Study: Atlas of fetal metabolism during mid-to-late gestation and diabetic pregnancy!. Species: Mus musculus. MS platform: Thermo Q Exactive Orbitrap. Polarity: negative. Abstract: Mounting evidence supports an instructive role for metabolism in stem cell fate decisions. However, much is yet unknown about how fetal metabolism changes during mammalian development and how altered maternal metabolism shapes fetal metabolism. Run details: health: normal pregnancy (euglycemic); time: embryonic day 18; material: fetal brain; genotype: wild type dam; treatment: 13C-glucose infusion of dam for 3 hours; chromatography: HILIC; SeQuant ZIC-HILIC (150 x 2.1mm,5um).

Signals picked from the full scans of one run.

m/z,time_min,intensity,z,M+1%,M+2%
220.038,6.50,4.1e4,-,-,-
224.011,6.50,4.0e4,-,-,-
219.035,6.50,3.9e4,-,-,-
282.118,6.50,3.9e4,-,-,-
125.034,6.50,3.1e4,-,-,-
188.066,6.50,3.0e4,-,-,-
254.881,6.50,2.8e4,-,-,-
96.956,6.50,2.8e4,-,-,-
192.987,6.50,2.7e4,-,-,-
252.053,6.50,2.6e4,-,-,-
211.082,6.50,2.5e4,-,-,-
290.953,6.50,2.4e4,-,-,-
263.989,6.50,2.0e4,-,-,-
178.813,6.50,1.8e4,-,-,-
293.053,6.55,1.4e5,-,-,-
257.818,6.55,1.2e5,-,-,-
218.041,6.55,1.2e5,-,-,-
158.845,6.55,6.3e4,-,-,-
295.051,6.55,4.8e4,-,-,-
166.831,6.55,3.7e4,-,-,-
182.929,6.55,3.3e4,-,-,-
150.885,6.55,3.3e4,-,-,-
252.883,6.55,3.3e4,-,-,-
270.927,6.55,3.1e4,-,-,-
227.087,6.55,3.0e4,-,-,-
268.929,6.55,3.0e4,-,-,-
379.067,6.55,2.9e4,-,-,-
74.960,6.55,2.6e4,-,-,-
283.028,6.55,2.4e4,-,-,-
246.097,6.55,2.1e4,-,-,-
328.113,6.55,1.9e4,-,-,-
224.939,6.55,1.6e4,-,-,-
201.800,6.60,2.0e5,-,-,-
92.926,6.60,1.5e5,-,-,-
165.032,6.60,1.2e5,-,-,-
255.821,6.60,1.2e5,-,-,-
94.923,6.60,1.1e5,-,-,-
136.890,6.60,1.1e5,-,-,-
177.843,6.60,9.3e4,-,-,-
193.814,6.60,9.2e4,-,-,-
179.840,6.60,9.0e4,-,-,-
304.014,6.60,7.8e4,-,-,-
196.063,6.60,6.8e4,-,-,-
239.114,6.60,6.8e4,-,-,-
132.866,6.60,6.6e4,-,-,-
306.011,6.60,5.2e4,-,-,-
259.815,6.60,4.9e4,-,-,-
96.979,6.60,4.8e4,-,-,-
190.049,6.60,4.2e4,-,-,-
152.882,6.60,4.0e4,-,-,-
218.939,6.60,2.7e4,-,-,-
226.980,6.60,2.7e4,-,-,-
402.105,6.60,2.5e4,-,-,-
308.069,6.60,2.2e4,-,-,-
118.021,6.60,2.1e4,-,-,-
403.553,6.60,2.0e4,-,-,-
156.966,6.60,2.0e4,-,-,-
226.986,6.66,6.7e4,-,-,-
227.032,6.66,6.0e4,-,-,-
256.112,6.66,4.7e4,-,-,-
226.904,6.66,4.1e4,-,-,-
226.954,6.66,4.0e4,-,-,-
327.085,6.66,3.9e4,-,-,-
174.976,6.66,3.0e4,-,-,-
136.861,6.66,2.9e4,-,-,-
369.119,6.66,2.8e4,-,-,-
228.980,6.66,2.8e4,-,-,-
137.023,6.66,1.7e4,-,-,-
208.933,6.71,1.9e5,-,-,-
326.063,6.71,1.4e5,-,-,-
348.085,6.71,1.1e5,-,-,-
305.043,6.71,1.1e5,-,-,-
262.995,6.71,1.0e5,-,-,-
280.102,6.71,1.0e5,1,28,-
260.997,6.71,9.2e4,-,-,-
210.930,6.71,8.3e4,-,-,-
250.092,6.71,7.1e4,-,-,-
381.083,6.71,6.1e4,-,-,-
286.122,6.71,4.9e4,-,-,-
325.093,6.71,4.3e4,-,-,-
382.061,6.71,4.2e4,-,-,-
132.065,6.71,3.8e4,-,-,-
246.018,6.71,3.7e4,-,-,-
372.969,6.71,3.3e4,-,-,-
379.014,6.71,3.3e4,-,-,-
180.989,6.71,3.0e4,-,-,-
358.124,6.71,3.0e4,-,-,-
429.150,6.71,2.8e4,-,-,-
222.064,6.71,2.7e4,-,-,-
251.095,6.71,2.6e4,-,-,-
252.098,6.71,2.0e4,-,-,-
381.029,6.76,1.9e5,1,16,-
344.073,6.76,1.4e5,-,-,-
187.090,6.76,1.4e5,-,-,-
311.107,6.76,1.4e5,-,-,-
366.055,6.76,1.2e5,-,-,-
225.064,6.76,1.1e5,-,-,-
244.022,6.76,1.1e5,-,-,-
144.005,6.76,9.4e4,-,-,-
245.006,6.76,9.3e4,-,-,-
384.048,6.76,8.0e4,1,30,-
178.005,6.76,7.5e4,-,-,-
214.994,6.76,6.9e4,-,-,-
371.134,6.76,6.9e4,-,-,-
131.044,6.76,6.8e4,-,-,-
500.123,6.76,6.4e4,-,-,-
418.110,6.76,6.2e4,-,-,-
227.004,6.76,6.1e4,-,-,-
220.057,6.76,5.9e4,-,-,-
346.070,6.76,5.5e4,-,-,-
118.044,6.76,5.5e4,-,-,-
373.097,6.76,5.4e4,-,-,-
285.044,6.76,4.6e4,-,-,-
184.080,6.76,4.1e4,-,-,-
247.003,6.76,3.7e4,-,-,-
363.020,6.76,3.3e4,-,-,-
401.091,6.76,3.1e4,-,-,-
482.113,6.76,3.0e4,-,-,-
72.991,6.76,2.9e4,-,-,-
321.045,6.76,2.9e4,-,-,-
498.108,6.76,2.9e4,-,-,-
355.103,6.76,2.8e4,-,-,-
203.102,6.76,2.8e4,-,-,-
398.055,6.76,2.8e4,-,-,-
369.083,6.76,2.8e4,-,-,-
226.948,6.76,2.7e4,-,-,-
337.040,6.76,2.4e4,-,-,-
399.039,6.76,2.4e4,-,-,-
300.128,6.82,1.9e5,-,-,-
288.119,6.82,1.5e5,1,18,-
300.119,6.82,1.5e5,-,-,-
195.009,6.82,1.3e5,-,-,-
256.048,6.82,1.3e5,-,-,-
247.039,6.82,1.3e5,-,-,-
276.093,6.82,1.1e5,-,-,-
74.023,6.82,1.0e5,-,-,-
72.007,6.82,1.0e5,-,-,-
274.176,6.82,7.6e4,-,-,-
114.029,6.82,7.4e4,-,-,-
384.117,6.82,6.9e4,-,-,-
182.937,6.82,6.3e4,-,-,-
344.108,6.82,6.2e4,-,-,-
368.122,6.82,6.2e4,-,-,-
226.957,6.82,6.0e4,-,-,-
158.042,6.82,5.9e4,-,-,-
247.049,6.82,5.8e4,-,-,-
319.002,6.82,5.3e4,-,-,-
228.063,6.82,5.0e4,-,-,-
249.056,6.82,4.7e4,-,-,-
321.000,6.82,4.6e4,-,-,-
391.134,6.82,4.4e4,-,-,-
171.076,6.82,4.3e4,-,-,-
349.062,6.82,3.8e4,-,-,-
119.046,6.82,3.7e4,-,-,-
179.017,6.82,3.5e4,-,-,-
216.050,6.82,3.3e4,-,-,-
187.071,6.82,2.6e4,-,-,-
248.070,6.82,2.4e4,-,-,-
208.045,6.82,2.4e4,-,-,-
431.102,6.87,2.0e5,-,-,-
292.066,6.87,2.0e5,-,-,-
181.964,6.87,2.0e5,-,-,-
391.107,6.87,1.7e5,-,-,-
358.134,6.87,1.7e5,-,-,-
399.093,6.87,1.3e5,-,-,-
299.023,6.87,1.1e5,-,-,-
322.093,6.87,9.2e4,-,-,-
201.069,6.87,9.0e4,-,-,-
405.086,6.87,8.7e4,-,-,-
377.128,6.87,7.8e4,-,-,-
405.123,6.87,7.7e4,-,-,-
148.031,6.87,7.6e4,-,-,-
309.092,6.87,7.3e4,-,-,-
146.044,6.87,7.3e4,-,-,-
118.054,6.87,7.3e4,-,-,-
118.034,6.87,7.0e4,-,-,-
118.045,6.87,6.6e4,-,-,-
209.065,6.87,5.7e4,-,-,-
130.013,6.87,5.3e4,-,-,-
90.970,6.87,5.2e4,-,-,-
375.113,6.87,5.0e4,-,-,-
386.092,6.87,4.7e4,-,-,-
341.070,6.87,4.7e4,-,-,-
134.044,6.87,4.6e4,-,-,-
302.071,6.87,4.2e4,-,-,-
229.081,6.87,2.8e4,-,-,-
186.087,6.87,2.4e4,-,-,-
215.055,6.87,2.1e4,-,-,-
164.953,6.87,2.0e4,-,-,-
79.955,6.92,1.7e5,-,-,-
521.030,6.92,1.5e5,-,-,-
443.119,6.92,1.5e5,-,-,-
149.044,6.92,1.4e5,-,-,-
195.079,6.92,1.2e5,-,-,-
449.112,6.92,1.0e5,-,-,-
357.066,6.92,9.7e4,-,-,-
198.060,6.92,8.9e4,-,-,-
396.016,6.92,8.1e4,-,-,-
298.113,6.92,7.5e4,-,-,-
272.998,6.92,7.5e4,-,-,-
